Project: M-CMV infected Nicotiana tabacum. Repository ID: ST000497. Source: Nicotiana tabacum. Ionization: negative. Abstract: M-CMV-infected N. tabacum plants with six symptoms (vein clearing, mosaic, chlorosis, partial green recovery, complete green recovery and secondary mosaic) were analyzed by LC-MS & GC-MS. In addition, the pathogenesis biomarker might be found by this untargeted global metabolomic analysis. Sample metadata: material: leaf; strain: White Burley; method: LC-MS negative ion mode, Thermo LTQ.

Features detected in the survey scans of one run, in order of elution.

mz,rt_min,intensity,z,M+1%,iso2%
618.4,4.29,5.5e3,1,32,10
335.1,4.29,1.6e3,-,-,-
647.4,4.29,1.2e3,-,-,-
713.0,4.29,1.1e3,-,-,-
861.5,4.29,6.8e2,-,-,-
108.1,4.29,6.3e2,-,-,-
451.3,4.29,2.8e3,1,32,30
661.3,4.29,1.7e3,1,49,-
541.3,4.29,1.5e3,1,35,-
501.1,4.29,1.3e3,-,-,-
961.4,4.29,1.1e3,1,47,-
551.2,4.29,8.8e2,-,-,-
337.3,4.29,8.4e2,-,-,-
524.4,4.29,6.4e2,-,-,-
237.0,4.30,8.9e2,-,-,-
770.3,4.30,7.9e2,1,59,-
291.2,4.30,7.5e2,-,-,-
704.6,4.30,6.3e2,-,-,-
967.3,4.31,5.0e3,1,71,26
286.7,4.31,9.2e2,-,-,-
988.9,4.31,8.4e2,-,-,-
192.2,4.31,6.4e2,-,-,-
339.2,4.32,7.9e2,-,-,-
559.2,4.32,7.2e2,-,-,-
780.1,4.33,1.2e3,1,58,-
671.4,4.33,7.2e2,-,-,-
776.5,4.33,6.9e2,-,-,-
660.4,4.34,1.8e3,-,-,-
643.4,4.34,1.6e3,1,46,-
645.3,4.34,1.0e3,-,-,-
383.0,4.34,2.5e3,-,-,-
401.1,4.34,1.4e3,-,-,-
831.5,4.34,6.2e2,-,-,-
343.2,4.35,1.2e3,-,-,-
220.4,4.35,9.9e2,-,-,-
344.3,4.35,6.8e2,-,-,-
701.4,4.35,6.2e2,-,-,-
687.4,4.36,5.0e3,1,36,-
88.2,4.36,2.4e3,-,-,-
675.4,4.36,1.8e3,1,34,-
445.3,4.36,1.6e3,-,-,-
777.8,4.36,9.6e2,-,-,-
686.5,4.36,9.3e2,-,-,-
371.2,4.37,4.4e3,1,23,26
835.4,4.37,3.1e3,1,46,-
537.3,4.37,8.7e2,-,-,-
663.3,4.37,7.8e2,-,-,-
358.2,4.37,7.1e2,-,-,-
585.3,4.37,6.9e2,-,-,-
772.6,4.37,6.7e2,-,-,-
778.5,4.37,6.1e2,-,-,-
606.5,4.37,5.9e2,-,-,-
228.3,4.38,1.1e3,-,-,-
429.3,4.38,6.9e2,-,-,-
714.0,4.38,6.5e2,-,-,-
631.4,4.38,6.2e2,-,-,-
609.4,4.39,2.5e3,1,30,-
400.7,4.39,1.2e3,-,-,-
719.3,4.39,1.0e3,1,52,-
532.4,4.39,9.8e2,-,-,-
761.4,4.39,7.1e2,-,-,-
791.5,4.39,6.5e2,-,-,-
413.0,4.39,4.7e3,1,27,-
351.2,4.39,4.6e3,1,16,-
399.3,4.39,1.6e3,-,-,-
681.4,4.39,1.2e3,-,-,-
703.4,4.39,7.7e2,-,-,-
540.7,4.39,6.0e2,-,-,-
365.1,4.40,3.8e3,1,26,-
435.2,4.40,2.7e3,-,-,-
367.2,4.40,1.7e3,-,-,-
359.2,4.40,1.1e3,-,-,-
739.2,4.40,9.5e2,-,-,-
731.2,4.40,9.3e2,-,-,-
471.2,4.40,8.7e2,-,-,-
535.3,4.40,7.4e2,-,-,-
657.4,4.40,6.9e2,-,-,-
575.3,4.40,6.9e2,-,-,-
379.1,4.40,6.1e2,-,-,-
409.3,4.41,2.0e3,-,-,-
671.6,4.41,1.4e3,1,45,-
410.5,4.41,9.9e2,-,-,-
669.5,4.41,8.0e2,-,-,-
746.2,4.41,7.1e2,-,-,-
847.4,4.42,3.5e3,1,56,-
349.3,4.42,3.0e3,1,31,-
401.9,4.42,2.9e3,-,-,-
689.4,4.42,2.9e3,1,42,-
618.5,4.42,1.8e3,-,-,-
869.3,4.42,1.7e3,1,81,-
521.4,4.42,1.6e3,1,54,-
591.4,4.42,1.3e3,-,-,-
282.4,4.42,1.1e3,-,-,-
863.3,4.42,9.1e2,-,-,-
592.4,4.42,8.4e2,-,-,-
841.4,4.42,7.6e2,-,-,-
969.1,4.42,7.5e2,-,-,-
850.4,4.42,6.8e2,-,-,-
842.3,4.42,6.8e2,-,-,-
584.3,4.42,6.7e2,-,-,-
